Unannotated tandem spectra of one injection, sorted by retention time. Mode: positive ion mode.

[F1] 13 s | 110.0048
x <- c(81.0406, 82.0088, 83.0106, 86.9893, 87.9893, 96.9823, 97.9847, 100.0210, 101.0366, 104.9991, 105.9919, 106.9954, 110.0034)
height <- c(11, 89, 5, 100, 5, 6, 7, 71, 6, 99, 6, 6, 65)

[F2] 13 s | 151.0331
x <- c(82.0073, 86.9886, 96.9845, 100.0200, 104.9985, 105.9603, 110.0049, 111.0059, 112.0005, 118.0304, 128.0159, 129.0174, 146.0270, 147.0294)
height <- c(1, 3, 2, 2, 3, 1, 31, 4, 1, 3, 100, 7, 62, 9)

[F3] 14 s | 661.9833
x <- c(122.9228, 206.8857, 218.9289, 219.0298, 274.8805, 292.8405, 340.8855, 360.9270, 370.9012, 489.4619, 495.9014, 567.8801, 659.9841, 661.9898)
height <- c(20, 17, 8, 8, 15, 7, 7, 8, 8, 8, 10, 10, 100, 13)

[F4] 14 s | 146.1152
x <- c(81.0271, 84.0394, 87.0383, 92.0623, 97.0196, 102.0501, 106.0357, 119.0156, 127.0406, 129.1080, 129.1363, 130.0464, 130.0837, 146.1149)
height <- c(1, 1, 7, 1, 1, 3, 1, 1, 1, 1, 1, 5, 2, 100)

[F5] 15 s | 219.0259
x <- c(102.0495, 112.0713, 114.0498, 147.0017, 156.0657, 161.0263, 164.0257, 168.0417, 178.0311, 184.0865, 200.0442, 207.0185, 209.0483, 219.0266)
height <- c(13, 8, 9, 8, 14, 10, 8, 9, 12, 8, 7, 12, 7, 100)

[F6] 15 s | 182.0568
x <- c(87.0415, 123.0378, 136.0747, 138.0512, 139.9530, 147.0397, 150.0203, 150.0491, 158.9706, 159.0128, 159.9731, 165.0548, 171.0430, 182.0571)
height <- c(15, 15, 15, 9, 7, 7, 7, 7, 10, 7, 10, 7, 10, 100)

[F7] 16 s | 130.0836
x <- c(84.0408, 84.0763, 84.9543, 85.0435, 107.0678, 110.0149, 112.0885, 114.0883, 128.0156, 130.0834)
height <- c(6, 10, 6, 5, 8, 7, 8, 6, 5, 100)

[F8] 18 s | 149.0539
x <- c(84.0392, 102.0518, 102.9926, 104.0437, 105.0294, 111.0018, 119.0142, 130.0480, 131.0459, 132.0195, 138.0315, 149.0579)
height <- c(5, 9, 5, 5, 28, 8, 7, 24, 5, 7, 7, 100)

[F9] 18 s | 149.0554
x <- c(84.0400, 84.9549, 85.0443, 88.0383, 96.9815, 98.9726, 102.0480, 105.0307, 128.0208, 129.9956, 130.0800, 131.0561, 131.9987, 149.0573)
height <- c(4, 4, 5, 7, 6, 7, 7, 5, 7, 5, 5, 6, 8, 100)

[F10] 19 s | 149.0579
x <- c(88.9644, 102.0505, 103.0540, 105.0295, 130.0464, 136.0170, 137.0267, 139.0097, 149.0568)
height <- c(6, 7, 13, 18, 16, 12, 8, 5, 100)

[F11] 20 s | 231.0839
x <- c(129.0482, 133.0537, 147.0710, 161.9542, 171.0378, 179.0145, 184.1179, 185.0839, 207.0439, 209.0569, 214.1600, 215.1098, 220.9855, 231.0846)
height <- c(16, 5, 5, 5, 7, 8, 10, 5, 5, 5, 6, 8, 5, 100)

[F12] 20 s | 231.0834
x <- c(98.9796, 100.0700, 128.0664, 133.0443, 139.0388, 166.0868, 172.0938, 176.0469, 178.9615, 184.1069, 209.0311, 213.1663, 214.1053, 231.0828)
height <- c(2, 6, 2, 3, 2, 2, 2, 3, 2, 6, 2, 3, 2, 100)

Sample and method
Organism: Homo sapiens
MS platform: maXis
Clinical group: healthy
Material: feces
Data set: DrugMetabolism
Tags: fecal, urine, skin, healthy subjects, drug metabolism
